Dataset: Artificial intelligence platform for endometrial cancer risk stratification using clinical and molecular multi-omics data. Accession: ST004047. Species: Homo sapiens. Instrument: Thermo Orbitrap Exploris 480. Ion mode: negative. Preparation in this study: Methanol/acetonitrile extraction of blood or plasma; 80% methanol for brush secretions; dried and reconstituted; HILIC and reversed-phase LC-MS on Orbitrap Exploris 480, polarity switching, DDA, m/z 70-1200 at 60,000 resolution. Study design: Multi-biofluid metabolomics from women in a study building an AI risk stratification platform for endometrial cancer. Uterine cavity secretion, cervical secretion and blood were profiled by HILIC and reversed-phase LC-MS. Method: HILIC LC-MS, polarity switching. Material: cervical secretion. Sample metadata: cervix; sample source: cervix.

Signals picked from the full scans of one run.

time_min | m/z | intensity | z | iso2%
6.58 | 267.073 | 2.2e5 | - | -
6.58 | 168.078 | 1.9e5 | - | -
6.59 | 104.035 | 1.8e6 | 1 | -
6.60 | 136.892 | 7.0e5 | - | -
6.60 | 119.976 | 2.9e5 | - | -
6.61 | 133.014 | 1.1e6 | - | -
6.61 | 189.013 | 1.2e5 | - | -
6.63 | 201.100 | 2.2e5 | - | -
6.64 | 308.187 | 2.3e5 | - | -
6.64 | 324.182 | 2.3e5 | - | -
6.64 | 93.046 | 1.3e5 | - | -
6.65 | 258.183 | 4.0e5 | 1 | -
6.66 | 115.004 | 4.7e5 | - | -
6.66 | 283.130 | 4.4e5 | 1 | -
6.66 | 239.040 | 1.7e5 | - | -
6.67 | 266.005 | 3.5e5 | - | -
6.67 | 184.002 | 3.2e5 | - | -
6.67 | 430.011 | 1.6e5 | - | -
6.67 | 348.008 | 1.2e5 | - | -
6.67 | 176.044 | 1.1e5 | - | -
6.68 | 128.035 | 1.5e6 | - | -
6.68 | 102.056 | 1.2e6 | 1 | -
6.68 | 214.049 | 2.0e5 | - | -
6.68 | 781.987 | 1.3e5 | - | -
6.69 | 262.955 | 1.6e5 | - | -
6.70 | 344.958 | 1.5e5 | - | -
6.70 | 241.012 | 1.5e5 | - | -
6.70 | 266.909 | 1.2e5 | - | -
6.72 | 228.049 | 2.8e5 | - | -
6.72 | 290.024 | 1.6e5 | - | -
6.72 | 352.997 | 1.4e5 | - | -
6.72 | 811.948 | 1.2e5 | - | -
6.73 | 332.034 | 1.2e6 | 1 | -
6.73 | 414.037 | 9.8e5 | 1 | -
6.73 | 496.041 | 5.5e5 | - | -
6.73 | 578.043 | 3.2e5 | - | -
6.73 | 684.008 | 2.9e5 | - | -
6.73 | 320.997 | 2.7e5 | - | -
6.73 | 536.033 | 2.0e5 | - | -
6.73 | 602.005 | 1.6e5 | - | -
6.73 | 372.027 | 1.4e5 | - | -
6.73 | 355.995 | 1.4e5 | - | -
6.73 | 618.035 | 1.3e5 | - | -
6.74 | 766.010 | 2.6e5 | - | -
6.74 | 237.125 | 2.5e5 | - | -
6.74 | 770.946 | 2.1e5 | - | -
6.74 | 660.046 | 2.0e5 | - | -
6.74 | 100.040 | 1.9e5 | - | -
6.74 | 848.014 | 1.8e5 | - | -
6.74 | 426.962 | 1.6e5 | - | -
6.74 | 864.928 | 1.5e5 | - | -
6.74 | 145.098 | 1.4e5 | - | -
6.75 | 141.010 | 1.5e6 | - | -
6.75 | 658.000 | 7.1e5 | - | -
6.75 | 115.921 | 7.0e5 | - | -
6.75 | 132.924 | 6.8e5 | - | -
6.75 | 141.007 | 4.6e5 | - | -
6.75 | 212.093 | 4.3e5 | - | -
6.75 | 114.934 | 4.1e5 | - | -
6.75 | 485.003 | 4.0e5 | - | -
6.75 | 118.927 | 2.5e5 | - | -
6.75 | 615.992 | 2.5e5 | - | -
6.75 | 139.026 | 2.4e5 | - | -
6.75 | 141.004 | 2.1e5 | - | -
6.75 | 455.014 | 2.0e5 | - | -
6.75 | 918.980 | 1.6e5 | - | -
6.75 | 127.015 | 1.4e5 | - | -
6.75 | 360.990 | 1.3e5 | - | -
6.75 | 478.975 | 1.2e5 | - | -
6.75 | 190.037 | 1.1e5 | - | -
6.76 | 143.021 | 1.8e6 | 1 | -
6.76 | 78.919 | 8.7e5 | - | -
6.76 | 100.934 | 5.7e5 | - | -
6.76 | 897.947 | 4.8e5 | - | -
6.76 | 590.968 | 4.7e5 | 1 | -
6.76 | 688.975 | 3.1e5 | - | -
6.76 | 510.025 | 3.1e5 | - | -
6.76 | 1090.973 | 2.5e5 | - | -
6.76 | 836.977 | 2.4e5 | - | -
6.76 | 974.889 | 2.4e5 | - | -
6.76 | 196.904 | 1.9e5 | - | -
6.76 | 898.449 | 1.9e5 | - | -
6.76 | 741.005 | 1.8e5 | - | -
6.76 | 174.934 | 1.8e5 | - | -
6.76 | 442.993 | 1.7e5 | - | -
6.76 | 823.926 | 1.7e5 | - | -
6.76 | 1009.974 | 1.5e5 | - | -
6.76 | 225.025 | 1.5e5 | - | -
6.76 | 233.924 | 1.4e5 | - | -
6.76 | 159.939 | 1.2e5 | - | -
6.77 | 117.929 | 9.5e5 | - | -
6.77 | 885.965 | 3.7e5 | - | -
6.77 | 822.006 | 3.3e5 | - | -
6.77 | 649.009 | 2.4e5 | - | -
6.77 | 712.964 | 2.3e5 | - | -
6.77 | 318.018 | 2.3e5 | - | -
6.77 | 888.922 | 2.2e5 | - | -
6.77 | 1085.915 | 1.7e5 | - | -
6.77 | 676.963 | 1.7e5 | - | -
6.77 | 524.996 | 1.7e5 | - | -
6.77 | 537.017 | 1.4e5 | - | -
6.77 | 804.964 | 1.3e5 | - | -
6.78 | 132.030 | 1.3e6 | - | -
6.78 | 403.000 | 4.9e5 | - | -
6.78 | 754.974 | 3.7e5 | - | -
6.78 | 274.976 | 3.1e5 | - | -
6.78 | 150.042 | 2.9e5 | - | -
6.78 | 567.007 | 2.5e5 | - | -
6.78 | 222.070 | 2.2e5 | - | -
6.78 | 927.970 | 2.1e5 | - | -
6.78 | 400.022 | 2.1e5 | - | -
6.78 | 140.994 | 1.5e5 | - | -
6.78 | 154.012 | 1.5e5 | - | -
6.78 | 194.082 | 1.3e5 | - | -
6.78 | 689.476 | 1.2e5 | - | -
6.78 | 154.037 | 1.2e5 | - | -
6.78 | 272.173 | 1.2e5 | - | -
6.79 | 236.015 | 5.3e5 | - | -
6.79 | 356.979 | 3.7e5 | - | -
6.79 | 985.009 | 3.7e5 | - | -
6.79 | 722.461 | 2.1e5 | - | -
6.79 | 137.036 | 1.8e5 | - | -
6.79 | 141.040 | 1.3e5 | - | -
6.79 | 182.022 | 1.3e5 | - | -
6.79 | 220.109 | 1.1e5 | - | -
6.79 | 861.998 | 1.1e5 | - | -
6.80 | 138.971 | 2.9e5 | - | -
6.80 | 434.949 | 2.8e5 | - | -
6.80 | 751.482 | 2.7e5 | - | -
6.80 | 82.004 | 1.9e5 | - | -
6.80 | 630.960 | 1.7e5 | - | -
6.80 | 758.968 | 1.5e5 | - | -
6.80 | 671.934 | 1.2e5 | - | -
6.80 | 127.997 | 1.1e5 | - | -
6.81 | 75.009 | 1.2e6 | - | -
6.81 | 103.040 | 1.1e6 | - | -
6.81 | 158.939 | 7.4e5 | - | -
6.81 | 195.906 | 6.4e5 | - | -
6.81 | 411.991 | 4.2e5 | 1 | -
6.81 | 493.994 | 3.7e5 | - | -
6.81 | 141.028 | 3.3e5 | - | -
6.81 | 508.965 | 2.6e5 | - | -
6.81 | 379.050 | 2.3e5 | - | -
6.81 | 171.041 | 1.4e5 | - | -
6.81 | 982.908 | 1.3e5 | - | -
6.82 | 696.989 | 9.9e5 | 1 | -
6.82 | 614.986 | 9.5e5 | - | -
6.82 | 171.028 | 5.7e5 | - | -
6.82 | 368.977 | 5.1e5 | - | -
6.82 | 291.008 | 3.3e5 | - | -
6.82 | 341.109 | 3.0e5 | - | -
6.82 | 174.955 | 3.0e5 | - | -
6.82 | 243.049 | 2.6e5 | - | -
6.82 | 390.041 | 2.5e5 | - | -
6.82 | 192.912 | 1.9e5 | - | -
6.82 | 125.025 | 1.9e5 | - | -
6.82 | 156.944 | 1.7e5 | - | -
6.82 | 819.872 | 1.3e5 | - | -
6.84 | 161.046 | 1.5e6 | 1 | -
6.84 | 404.105 | 1.0e6 | - | -
6.84 | 242.080 | 9.8e5 | - | -
6.84 | 124.007 | 8.9e5 | - | -
6.84 | 303.070 | 8.2e5 | 1 | -
6.84 | 273.038 | 7.3e5 | - | -
6.84 | 141.026 | 6.7e5 | - | -
6.84 | 856.945 | 4.6e5 | - | -
6.84 | 224.166 | 3.2e5 | - | -
6.84 | 337.236 | 3.0e5 | - | -
6.84 | 97.030 | 2.8e5 | - | -
6.84 | 407.055 | 1.8e5 | - | -
6.84 | 122.976 | 1.8e5 | - | -
6.84 | 836.442 | 1.5e5 | - | -
6.84 | 314.930 | 1.3e5 | - | -
6.84 | 622.915 | 1.3e5 | - | -
6.84 | 265.148 | 1.3e5 | - | -
6.84 | 396.972 | 1.2e5 | - | -
6.85 | 221.067 | 1.7e6 | - | -
6.85 | 844.964 | 9.5e5 | - | -
6.85 | 232.925 | 8.2e5 | - | -
6.85 | 950.928 | 5.1e5 | - | -
6.85 | 774.941 | 4.6e5 | - | -
6.85 | 373.011 | 3.8e5 | - | -
6.85 | 1003.912 | 2.6e5 | - | -
6.85 | 112.015 | 2.4e5 | - | -
6.85 | 782.958 | 2.3e5 | - | -
6.85 | 379.083 | 2.3e5 | - | -
6.85 | 929.924 | 2.2e5 | - | -
6.85 | 143.035 | 2.1e5 | - | -
6.85 | 254.140 | 1.8e5 | - | -
6.85 | 933.887 | 1.4e5 | - | -
6.85 | 197.994 | 1.1e5 | - | -
6.86 | 509.022 | 2.0e6 | - | -
6.86 | 134.047 | 1.9e6 | - | -
6.86 | 263.013 | 9.4e5 | - | -
6.86 | 680.958 | 9.2e5 | - | -
6.86 | 591.025 | 7.1e5 | 1 | -
6.86 | 450.980 | 6.8e5 | - | -
6.86 | 236.953 | 6.7e5 | - | -
6.86 | 778.993 | 6.5e5 | 1 | -
6.86 | 377.086 | 5.9e5 | - | -
